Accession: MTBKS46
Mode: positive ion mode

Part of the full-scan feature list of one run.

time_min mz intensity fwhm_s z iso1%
25.41 113.964 2.1e5 41 - -
25.47 229.097 3.1e5 19 - -
25.47 174.021 3.0e5 35 - -
25.47 202.012 2.9e5 75 - -
25.47 211.092 2.2e5 25 - -
25.47 113.060 1.9e5 28 - -
25.47 215.139 1.8e5 28 - -
25.52 186.981 5.7e5 41 - -
25.52 177.034 4.1e5 50 - -
25.52 241.884 4.1e5 47 - -
25.52 225.091 3.3e5 19 - -
25.52 156.010 2.6e5 113 - -
25.52 130.979 2.6e5 69 - -
25.52 174.957 2.5e5 60 - -
25.52 197.014 2.5e5 47 - -
25.52 143.959 2.5e5 22 - -
25.52 202.016 2.5e5 19 - -
25.52 238.449 2.2e5 41 - -
25.52 236.131 2.2e5 22 - -
25.52 216.028 2.1e5 25 - -
25.52 219.986 2.0e5 72 - -
25.52 134.987 1.5e5 25 - -
25.52 121.122 1.4e5 22 - -
25.57 170.032 6.0e5 38 - -
25.57 292.084 3.7e5 31 - -
25.57 186.058 3.4e5 31 - -
25.57 198.642 2.1e5 75 - -
25.57 161.969 1.9e5 16 - -
25.62 201.976 7.3e5 47 - -
25.62 112.018 2.8e5 56 - -
25.62 126.998 2.0e5 66 - -
25.62 160.989 1.8e5 38 - -
25.62 152.477 1.3e5 22 - -
25.68 218.044 4.1e5 25 - -
25.68 305.006 3.7e5 19 - -
25.68 278.048 2.6e5 22 - -
25.73 141.959 8.0e5 69 - -
25.73 420.319 7.8e5 82 - -
25.73 149.023 7.8e5 16 - -
25.73 156.990 3.5e5 122 - -
25.78 149.022 5.4e5 22 - -
25.78 381.755 4.4e5 72 - -
25.78 203.086 3.3e5 44 - -
25.78 141.983 2.2e5 78 - -
25.78 121.122 2.1e5 60 - -
25.78 285.910 2.0e5 38 - -
25.78 215.139 1.9e5 31 - -
25.83 205.084 6.5e5 31 - -
25.83 209.070 5.8e5 9 - -
25.83 181.038 4.9e5 13 - -
25.83 149.023 4.7e5 25 - -
25.83 177.034 3.8e5 28 - -
25.83 317.115 2.4e5 13 - -
25.88 433.331 3.5e5 69 - -
25.88 185.985 3.3e5 41 - -
25.88 174.021 3.1e5 16 - -
25.88 157.083 3.0e5 31 - -
25.88 203.081 2.7e5 25 - -
25.88 135.101 2.6e5 138 - -
25.88 156.011 2.6e5 144 - -
25.88 243.884 2.1e5 63 - -
25.88 172.977 2.1e5 25 - -
25.88 171.099 1.7e5 35 - -
25.94 144.982 1.9e5 78 - -
25.94 172.956 1.5e5 35 - -
25.99 201.976 6.5e5 19 - -
25.99 111.020 5.7e5 38 - -
25.99 158.524 4.5e5 107 - -
25.99 229.097 4.1e5 31 - -
25.99 113.964 3.8e5 44 - -
25.99 174.006 2.0e5 41 - -
25.99 243.884 2.0e5 19 - -
26.04 382.223 3.6e5 107 - -
26.04 159.969 3.4e5 53 - -
26.04 238.050 3.3e5 35 - -
26.04 169.045 1.9e5 138 - -
26.04 388.120 1.9e5 25 - -
26.04 184.485 1.6e5 35 - -
26.09 214.090 4.2e5 31 - -
26.09 225.091 3.3e5 41 - -
26.09 275.164 3.0e5 88 - -
26.09 243.019 2.0e5 47 - -
26.09 170.534 1.7e5 35 - -
26.09 307.190 1.7e5 28 - -
26.15 141.959 5.5e5 31 - -
26.15 292.084 4.0e5 28 2 48
26.15 186.058 3.8e5 31 - -
26.15 139.988 2.7e5 25 - -
26.20 279.159 4.1e5 13 - -
26.20 207.159 4.0e5 16 - -
26.20 143.959 3.3e5 129 - -
26.20 187.081 2.8e5 35 - -
26.20 197.014 2.5e5 28 - -
26.20 202.012 2.3e5 35 - -
26.20 182.962 2.2e5 47 - -
26.20 223.064 1.8e5 25 - -
26.20 199.013 1.8e5 35 - -
26.20 183.078 1.7e5 31 - -
26.25 219.019 6.8e5 82 - -
26.25 188.054 4.4e5 78 - -
26.25 177.034 4.1e5 60 - -
26.25 391.284 3.7e5 41 - -
26.25 229.097 3.0e5 28 - -
26.25 182.985 2.5e5 56 - -
26.25 174.034 2.4e5 56 - -
26.25 203.086 2.4e5 38 - -
26.25 157.083 2.3e5 38 - -
26.25 115.964 2.1e5 50 - -
26.30 207.159 6.0e5 19 - -
26.30 135.101 2.5e5 132 - -
26.30 202.016 2.2e5 25 - -
26.30 167.530 2.2e5 22 - -
26.30 1489.955 1.4e5 22 - -
26.30 1488.979 1.2e5 28 - -
26.36 158.524 3.7e5 100 - -
26.36 113.964 2.8e5 31 - -
26.36 206.631 2.1e5 44 - -
26.36 181.122 2.0e5 25 - -
26.36 1490.484 2.0e5 35 - -
26.36 1491.748 1.6e5 28 - -
26.36 159.018 1.5e5 16 - -
26.41 225.091 4.0e5 38 - -
26.41 197.014 2.7e5 38 - -
26.41 362.326 2.7e5 35 - -
26.41 158.974 2.4e5 44 - -
26.41 171.099 2.3e5 47 - -
26.41 236.669 1.8e5 16 - -
26.46 218.044 4.1e5 66 - -
26.46 203.971 3.9e5 88 - -
26.46 382.257 3.6e5 94 - -
26.46 156.011 2.9e5 47 - -
26.46 113.060 2.0e5 44 - -
26.46 159.969 1.9e5 38 - -
26.46 1490.909 1.9e5 28 - -
26.46 203.000 1.7e5 25 - -
26.46 144.958 1.7e5 28 - -
26.46 1494.358 1.6e5 35 - -
26.46 1489.316 1.4e5 22 - -
26.46 168.051 1.3e5 28 - -
26.51 201.976 6.0e5 31 - -
26.51 149.519 4.0e5 151 - -
26.51 174.034 3.1e5 53 - -
26.51 382.752 2.7e5 19 - -
26.51 216.653 2.5e5 104 - -
26.51 158.974 2.5e5 116 - -
26.51 177.992 2.2e5 56 - -
26.51 201.102 2.1e5 185 - -
26.51 161.969 2.0e5 31 - -
26.51 1495.788 1.9e5 22 - -
26.51 186.118 1.6e5 28 - -
26.56 243.884 3.8e5 44 - -
26.56 236.034 2.9e5 63 - -
26.56 182.190 1.9e5 38 - -
26.62 381.755 5.7e5 25 - -
26.62 292.084 4.8e5 22 - -
26.62 139.988 3.9e5 35 - -
26.62 205.016 2.9e5 72 - -
26.62 126.998 2.6e5 88 - -
26.62 211.092 2.4e5 44 - -
26.62 160.989 2.3e5 53 - -
26.62 202.996 2.0e5 19 - -
26.62 255.970 1.8e5 28 - -
26.62 1495.607 1.4e5 38 - -
26.67 201.976 6.5e5 28 - -
26.67 143.959 2.8e5 75 - -
26.67 157.083 2.8e5 60 - -
26.67 140.995 2.6e5 47 - -
26.67 185.985 2.5e5 47 - -
26.67 275.889 2.1e5 19 - -
26.67 1492.406 1.8e5 38 - -
26.67 1491.447 1.7e5 16 - -
26.67 1497.248 1.5e5 25 - -
26.67 1490.074 1.2e5 38 - -
26.72 170.033 6.2e5 56 - -
26.72 284.911 3.4e5 82 - -
26.72 229.097 3.0e5 19 - -
26.72 169.045 2.1e5 28 - -
26.72 159.019 1.9e5 78 - -
26.72 115.964 1.8e5 63 - -
26.77 207.159 5.3e5 44 - -
26.77 186.981 4.9e5 38 - -
26.77 156.991 4.3e5 97 - -
26.77 236.131 2.9e5 16 - -
26.77 214.119 2.5e5 88 - -
26.77 178.991 2.3e5 28 - -
26.77 143.959 2.2e5 63 - -
26.77 273.167 2.0e5 56 - -
26.77 207.150 1.9e5 38 - -
26.77 184.485 1.4e5 25 - -
26.83 100.510 5.2e5 63 - -
26.83 214.090 4.5e5 50 - -
26.83 182.190 2.9e5 53 - -
26.83 158.986 2.8e5 47 - -
26.83 113.964 1.8e5 44 - -
26.83 204.992 1.8e5 22 - -
26.83 174.006 1.6e5 31 - -
26.88 225.091 4.4e5 72 - -
26.88 292.084 4.2e5 38 - -
26.88 226.157 2.5e5 13 - -
26.88 293.175 2.5e5 94 - -
